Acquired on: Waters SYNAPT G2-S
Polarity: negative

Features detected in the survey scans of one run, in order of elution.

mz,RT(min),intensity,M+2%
432.858,12.99,9.3e2,-
134.047,12.99,8.8e2,-
142.996,12.99,4.0e2,-
726.726,12.99,3.9e2,-
218.988,12.99,2.4e2,-
233.156,12.99,2.4e2,-
626.791,13.07,5.0e2,-
806.626,13.07,4.9e2,-
848.733,13.07,3.4e2,-
406.855,13.07,3.3e2,-
187.097,13.07,3.2e2,-
228.981,13.07,1.8e2,-
251.052,13.07,1.7e2,-
390.882,13.13,5.1e2,-
197.992,13.13,4.4e2,-
167.033,13.13,2.4e2,-
393.172,13.21,2.1e3,-
132.868,13.21,1.6e3,-
134.866,13.21,1.5e3,-
307.196,13.21,8.3e2,-
183.013,13.21,7.9e2,-
806.742,13.21,5.9e2,-
182.921,13.21,5.1e2,-
780.740,13.21,4.7e2,-
502.842,13.21,4.5e2,-
442.896,13.21,4.3e2,-
794.716,13.21,4.1e2,-
224.913,13.21,3.3e2,-
409.144,13.21,3.1e2,-
185.008,13.21,2.7e2,-
226.070,13.21,2.0e2,-
568.832,13.26,2.1e3,-
339.200,13.26,2.1e3,-
500.845,13.26,1.9e3,-
652.794,13.26,1.7e3,-
804.742,13.26,1.6e3,-
584.806,13.26,1.1e3,-
196.947,13.26,1.1e3,-
736.755,13.26,9.5e2,-
594.843,13.26,7.7e2,-
848.769,13.26,7.6e2,-
668.765,13.26,6.8e2,-
250.965,13.26,6.4e2,-
806.785,13.26,6.0e2,-
362.237,13.26,5.0e2,-
696.778,13.26,5.0e2,-
832.746,13.26,4.8e2,-
266.934,13.26,4.7e2,-
360.974,13.26,4.7e2,-
458.868,13.26,4.4e2,-
529.146,13.26,4.2e2,-
752.730,13.26,3.8e2,-
822.715,13.26,3.5e2,-
628.789,13.26,3.2e2,-
510.881,13.26,2.9e2,-
613.107,13.26,2.4e2,-
306.920,13.34,1.2e3,-
814.778,13.34,1.2e3,-
722.779,13.34,1.1e3,-
830.754,13.34,1.0e3,-
606.870,13.34,9.5e2,-
846.729,13.34,8.2e2,-
762.768,13.34,7.5e2,-
820.716,13.34,7.2e2,-
764.810,13.34,6.6e2,-
654.791,13.34,6.5e2,-
674.859,13.34,6.5e2,-
418.883,13.34,5.9e2,-
764.763,13.34,5.8e2,-
374.907,13.34,5.7e2,-
748.836,13.34,4.3e2,-
274.887,13.34,3.4e2,-
551.050,13.40,2.2e3,-
270.891,13.40,5.5e2,-
419.257,13.40,3.8e2,-
187.942,13.46,1.8e3,-
433.237,13.46,1.7e3,-
301.158,13.46,9.0e2,-
283.111,13.46,6.4e2,-
158.979,13.46,6.1e2,-
263.060,13.46,3.9e2,-
600.778,13.46,3.9e2,-
435.207,13.54,1.6e3,-
344.155,13.54,1.3e3,-
194.905,13.54,1.2e3,-
150.916,13.54,1.2e3,-
378.012,13.54,8.0e2,-
111.009,13.54,5.4e2,-
193.899,13.54,5.2e2,-
310.930,13.54,4.7e2,-
191.020,13.54,4.3e2,-
164.936,13.54,3.5e2,-
182.909,13.54,3.5e2,-
135.971,13.60,2.1e3,-
117.929,13.60,1.5e3,-
114.934,13.60,8.1e2,-
129.976,13.60,7.9e2,-
326.843,13.60,6.0e2,-
541.031,13.60,5.7e2,-
342.813,13.60,5.0e2,-
228.009,13.60,4.2e2,-
326.904,13.60,4.0e2,-
296.617,13.60,3.9e2,-
378.919,13.60,3.0e2,-
118.927,13.60,2.7e2,-
289.974,13.68,1.6e3,-
186.856,13.68,1.5e3,-
200.987,13.68,1.5e3,-
232.976,13.68,1.3e3,-
144.046,13.68,1.1e3,-
215.002,13.68,1.0e3,-
170.884,13.68,9.4e2,-
184.877,13.68,9.3e2,-
168.990,13.68,9.2e2,-
164.928,13.68,8.2e2,-
149.995,13.68,7.2e2,-
176.901,13.68,6.7e2,-
280.974,13.68,6.6e2,-
136.863,13.68,4.7e2,-
339.916,13.68,4.0e2,-
316.124,13.68,3.2e2,-
204.030,13.68,3.1e2,-
254.959,13.68,2.7e2,-
200.996,13.74,1.7e3,-
320.036,13.74,1.4e3,-
160.019,13.74,8.6e2,-
321.044,13.74,8.4e2,-
244.888,13.74,7.4e2,-
289.938,13.74,3.9e2,-
279.857,13.74,3.9e2,-
468.774,13.74,1.8e2,-
207.995,13.82,1.8e3,-
199.007,13.82,7.4e2,-
438.976,13.82,4.1e2,-
248.848,13.82,3.6e2,-
278.847,13.82,2.7e2,-
520.850,13.82,2.4e2,-
206.974,13.82,2.2e2,-
684.095,13.87,9.6e2,-
392.780,13.87,6.9e2,-
240.909,13.87,6.4e2,-
262.858,13.87,5.3e2,-
146.935,13.87,4.7e2,-
307.856,13.87,4.3e2,-
332.799,13.87,3.3e2,-
392.825,13.87,3.2e2,-
513.830,13.87,3.0e2,-
266.871,13.87,2.7e2,-
196.915,13.87,2.7e2,-
250.895,13.87,1.7e2,-
414.762,13.93,5.6e2,-
311.833,13.93,4.5e2,-
143.936,13.93,4.2e2,-
400.848,13.93,3.4e2,-
256.913,13.93,2.9e2,-
297.842,13.93,2.9e2,-
393.821,13.93,2.6e2,-
261.849,13.93,2.5e2,-
335.829,13.93,2.2e2,-
352.854,14.01,1.0e3,-
149.908,14.01,6.5e2,-
356.831,14.01,6.5e2,-
412.762,14.01,4.9e2,-
199.890,14.01,3.2e2,-
388.793,14.01,2.7e2,-
314.819,14.01,2.4e2,-
281.837,14.01,2.3e2,-
150.900,14.01,1.8e2,-
581.761,14.01,1.8e2,-
457.758,14.07,6.7e2,-
432.754,14.07,6.4e2,-
317.823,14.07,5.8e2,-
330.817,14.07,5.0e2,-
494.785,14.07,4.5e2,-
263.867,14.07,4.2e2,-
433.797,14.07,3.3e2,-
395.878,14.07,3.1e2,-
340.816,14.07,2.9e2,-
290.886,14.07,2.9e2,-
400.784,14.07,1.7e2,-
358.810,14.15,1.1e3,-
426.798,14.15,8.4e2,-
382.834,14.15,4.0e2,-
343.845,14.15,3.2e2,-
438.711,14.15,3.0e2,-
346.791,14.15,2.6e2,-
453.799,14.15,2.2e2,-
574.684,14.15,2.1e2,-
387.792,14.20,9.3e2,-
390.780,14.20,6.6e2,-
387.775,14.20,3.7e2,-
480.751,14.20,3.4e2,-
504.715,14.20,3.3e2,-
250.846,14.20,2.7e2,-
557.715,14.20,2.6e2,-
593.731,14.20,2.3e2,-
328.805,14.20,2.1e2,-
342.844,14.20,2.0e2,-
367.789,14.28,1.3e3,-
416.757,14.28,3.3e2,-
278.855,14.28,3.0e2,-
487.738,14.28,2.8e2,-
498.758,14.28,2.6e2,-
409.772,14.28,2.4e2,-
378.786,14.28,2.2e2,-
273.854,14.28,2.1e2,-
523.762,14.34,5.8e2,-
391.767,14.34,5.7e2,-
470.791,14.34,5.5e2,-
532.714,14.34,5.0e2,-
513.772,14.34,3.8e2,-
487.749,14.34,3.4e2,-
538.716,14.34,3.2e2,-
451.740,14.34,3.1e2,-
341.870,14.34,2.8e2,-
227.848,14.34,2.5e2,-
172.098,14.34,2.1e2,-
490.741,14.34,1.8e2,-
467.769,14.40,2.8e2,-
385.811,14.40,2.8e2,-
511.717,14.40,2.6e2,-
388.787,14.40,2.4e2,-
530.733,14.40,2.3e2,-
379.859,14.40,2.3e2,-
418.779,14.53,4.6e2,-
270.892,14.53,3.0e2,-
393.770,14.61,2.3e2,-
389.789,14.67,2.8e2,-
243.864,14.75,7.2e2,-
334.863,14.75,2.7e2,-
